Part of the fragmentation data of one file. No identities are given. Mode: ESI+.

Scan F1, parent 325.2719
184.0741	100

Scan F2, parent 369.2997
157.0846	100
357.1493	71

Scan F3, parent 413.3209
184.0741	100

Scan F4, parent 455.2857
57.0707	5
102.1284	15
184.0741	100

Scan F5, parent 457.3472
111.1180	9
121.0661	31
134.0890	3
413.3241	63
435.3459	6
441.3003	18
457.3533	100

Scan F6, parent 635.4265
85.1019	6
102.1283	100
103.1317	5
157.0846	7
371.1646	15
401.2906	7
445.3171	9
489.3436	12
533.3704	14
550.6296	5
577.3967	14
621.4236	14

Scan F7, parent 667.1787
57.0707	5
184.0741	100

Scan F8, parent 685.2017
57.0707	35
71.0863	9
85.1020	6
102.1284	100
157.0846	7
371.1641	15
401.2901	7
445.3174	9
489.3435	12
533.3703	14
550.6292	5
577.3969	14
621.4235	14
665.4489	16

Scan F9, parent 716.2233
184.0741	100

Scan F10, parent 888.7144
89.0604	11
102.1283	100
371.1646	15
445.3171	9
489.3436	12
533.3704	14
577.3967	14
621.4236	14
665.4491	16
685.4386	16
709.4763	17
797.5305	10
871.5782	9
877.7284	20

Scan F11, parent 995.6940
71.0863	24
157.0846	20
371.1641	41
445.3174	26
489.3435	33
533.3703	38
577.3969	39
621.4235	38
665.4489	44
709.4763	46
753.5022	25
797.5314	27
877.7292	52
903.7437	100

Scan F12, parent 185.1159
57.0707	35
59.0593	5
71.0863	9
83.0861	4
85.1022	5
86.0973	5
89.0604	11
102.1284	100
103.1317	4
133.0868	6
146.9831	4
157.0846	7

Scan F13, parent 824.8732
57.0707	35
71.0863	9
102.1284	100
371.1642	15
445.3172	9
489.3436	12
533.3702	14
577.3970	14
621.4235	14
665.4492	16
685.4390	16
709.4763	16
753.5021	9
797.5308	10

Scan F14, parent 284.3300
57.0707	6
102.1283	16
184.0741	100

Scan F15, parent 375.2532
57.0707	35
59.0587	4
71.0863	9
83.0859	4
85.1021	6
86.0972	6
89.0604	12
102.1283	100
103.1318	5
133.0869	6
146.9828	4
355.0718	4
371.1643	15

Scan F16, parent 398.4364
57.0707	5
102.1283	16
184.0742	100

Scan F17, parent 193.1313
184.0741	100

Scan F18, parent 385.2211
57.0707	7
184.0741	100

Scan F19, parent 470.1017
57.0707	5
102.1283	16
184.0741	100

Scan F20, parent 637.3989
71.0863	9
85.1019	5
89.0603	11
102.1283	100
133.0867	7
157.0844	6
371.1644	15
401.2904	7
445.3171	10
489.3433	12
533.3703	14
550.6299	5
577.3971	14
621.4238	14

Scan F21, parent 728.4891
283.2649	12
564.6460	9
649.4984	6
659.5013	12
701.5486	100
725.5058	12

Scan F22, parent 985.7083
57.0707	34
102.1283	100
371.1644	15
489.3433	12
533.3703	14
577.3971	14
621.4238	15
665.4492	17
685.4396	17
709.4763	17
797.5303	10
871.5785	12
877.7284	20
903.7437	37

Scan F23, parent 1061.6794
71.0863	56
401.2906	41
445.3168	60
489.3437	73
533.3702	83
577.3972	85
621.4239	87
665.4490	96
709.4756	100
753.5020	59
797.5300	65
841.5564	47
885.5844	36
929.2343	44

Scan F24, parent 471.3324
71.0863	65
85.1020	40
89.0604	80
133.0869	44
157.0846	39
371.1645	100
401.2906	48
446.3214	13

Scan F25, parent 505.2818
59.0596	32
69.0705	31
71.0863	65
73.0476	15
83.0613	31
85.0656	41
89.0604	80
95.0862	12
133.0869	44
355.0721	29
371.1645	100
401.2906	48
445.3168	69
489.3437	84

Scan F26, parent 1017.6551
57.0344	100
71.0863	30
401.2904	22
445.3174	28
489.3435	36
533.3696	44
577.3969	41
621.4236	44
665.4489	46
709.4752	51
753.5023	51
797.5305	33
841.5561	22
929.2352	21

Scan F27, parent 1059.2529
89.0603	11
102.1284	100
371.1644	13
489.3438	11
533.3701	14
577.3970	14
621.4235	15
665.4489	16
685.4391	17
709.4753	16
797.5297	10
871.5795	13
877.7280	19
903.7438	38

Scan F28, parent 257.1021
57.0707	6
102.1284	18
184.0742	100

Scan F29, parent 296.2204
59.0594	51
69.0706	36
71.0863	86
73.0477	20
74.0970	33
83.0618	39
85.1020	48
89.0603	100
95.0863	15
97.1024	6
117.0917	8
133.0869	58
157.0846	51
281.0532	8

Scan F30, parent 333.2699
57.0707	5
102.1284	17
184.0741	100

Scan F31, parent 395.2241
57.0707	6
184.0742	100

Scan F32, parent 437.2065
57.0707	5
184.0741	100

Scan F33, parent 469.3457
184.0741	100

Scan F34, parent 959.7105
57.0707	31
102.1284	100
371.1644	13
489.3435	11
533.3696	14
577.3969	13
621.4236	14
665.4489	15
685.4393	17
709.4752	16
797.5305	10
871.5793	14
877.7275	19
903.7435	38

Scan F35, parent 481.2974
184.0741	100

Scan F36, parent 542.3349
69.0706	35
71.0863	85
83.0860	38
85.1020	48
97.1024	6
357.1490	43
489.3438	86
533.3701	100
542.3411	35

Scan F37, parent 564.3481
69.0706	35
71.0863	85
83.0860	38
85.1020	48
97.1024	6
357.1490	43
533.3701	100
542.3411	35

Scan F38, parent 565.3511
59.0593	6
71.0863	9
85.1019	5
89.0604	11
102.1284	100
103.1316	4
116.0535	4
133.0868	6
371.1644	13
401.2904	7
445.3174	9
489.3435	11
533.3696	14
550.6293	5

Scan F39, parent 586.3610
69.0706	35
71.0863	85
83.0860	38
85.1020	48
97.1024	6
357.1490	43
533.3701	100
542.3411	35
575.5040	10
577.3970	98

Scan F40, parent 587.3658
57.0707	5
102.1284	17
184.0741	100

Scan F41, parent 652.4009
57.0707	100
69.0706	12
71.0863	30
83.0618	14
85.1020	17
357.1490	15
445.3174	24
489.3438	30
533.3701	44
575.5040	4
577.3970	34
621.4235	45
625.4953	8

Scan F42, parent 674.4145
58.0671	14
69.0706	26
71.0863	62
73.0477	15
83.0618	29
85.1020	35
401.2907	39
445.3174	51
489.3438	78
533.3701	92
577.3970	92
622.4258	21
665.4489	100
669.4300	17

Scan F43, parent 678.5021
284.2916	8
615.1460	100
652.4080	68

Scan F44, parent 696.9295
57.0707	31
71.0863	9
89.0604	11
102.1284	100
133.0868	6
371.1644	11
401.2904	7
445.3174	9
489.3435	11
533.3696	14
577.3969	13
621.4236	14
665.4489	15
685.4393	17

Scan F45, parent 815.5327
102.1284	18
184.0742	100
782.5698	6

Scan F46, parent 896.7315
71.0863	9
89.0604	11
102.1284	100
371.1644	13
489.3435	11
533.3696	14
577.3969	13
621.4236	14
665.4489	15
685.4393	17
709.4752	16
797.5305	10
871.5793	14
877.7275	19

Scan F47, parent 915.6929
71.0863	25
89.0604	28
371.1644	29
489.3435	30
533.3696	36
577.3969	34
621.4236	37
665.4489	41
685.4393	46
709.4752	42
753.5023	24
797.5305	27
877.7275	51
903.7435	100

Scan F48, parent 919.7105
71.0863	9
102.1284	100
371.1644	13
489.3435	11
533.3696	14
577.3969	13
621.4236	14
665.4489	15
685.4393	17
709.4752	16
797.5305	10
871.5793	14
877.7275	19
903.7435	38

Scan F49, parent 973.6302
57.0344	100
71.0863	30
401.2904	22
445.3174	28
489.3435	36
533.3696	44
577.3969	41
621.4236	44
665.4489	46
709.4752	51
715.5496	27
753.5023	29
797.5305	33
841.5561	22

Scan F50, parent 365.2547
57.0707	6
184.0742	100

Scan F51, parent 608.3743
57.0707	100
69.0705	13
71.0863	27
85.1019	17
146.9829	12
445.3168	24
489.3434	29
533.3696	44
575.5034	4
577.3966	32
599.4937	7

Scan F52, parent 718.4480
57.0707	6
102.1284	19
184.0742	100

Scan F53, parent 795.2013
69.0705	20
71.0863	42
85.1019	26
100.0768	12
520.3275	16
542.3412	18
542.8434	9
564.3541	18
564.8552	10
586.3666	15
608.3821	15
721.1917	9
755.5270	8
760.5846	100

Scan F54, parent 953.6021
57.0707	6
102.1284	19
184.0742	100
782.5702	6
903.7437	7

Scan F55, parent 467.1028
59.0594	44
69.0706	31
71.0863	69
73.0477	21
74.0970	29
83.0862	32
85.1021	43
89.0603	79
95.0859	13
281.0527	12
355.0721	42
371.1643	100
401.2904	48
445.3169	72

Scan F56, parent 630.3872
57.0707	100
69.0706	13
71.0863	27
85.1021	17
146.9828	12
357.1493	13
533.3700	34
542.3411	11
577.3968	32
599.4935	7
621.4235	33
625.4921	9

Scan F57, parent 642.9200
57.0707	32
59.0594	6
85.1021	5
102.1283	100
116.0535	6
157.0847	6
172.1168	6
355.0721	5
445.3169	9
489.3433	9
533.3700	14
550.6291	5
577.3968	14
621.4235	14

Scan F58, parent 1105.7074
57.0348	100
71.0862	28
401.2902	20
445.3170	29
489.3435	35
533.3698	42
577.3966	43
621.4232	45
665.4486	50
709.4756	50
715.5504	32
753.5020	28
797.5290	30
841.5569	21

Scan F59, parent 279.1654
55.0548	13
58.0675	18
59.0595	54
69.0706	39
71.0862	85
83.0605	45
85.1020	53
89.0604	100
95.0860	18
97.1021	12

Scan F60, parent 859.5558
57.0707	6
102.1283	21
184.0742	100
782.5699	6
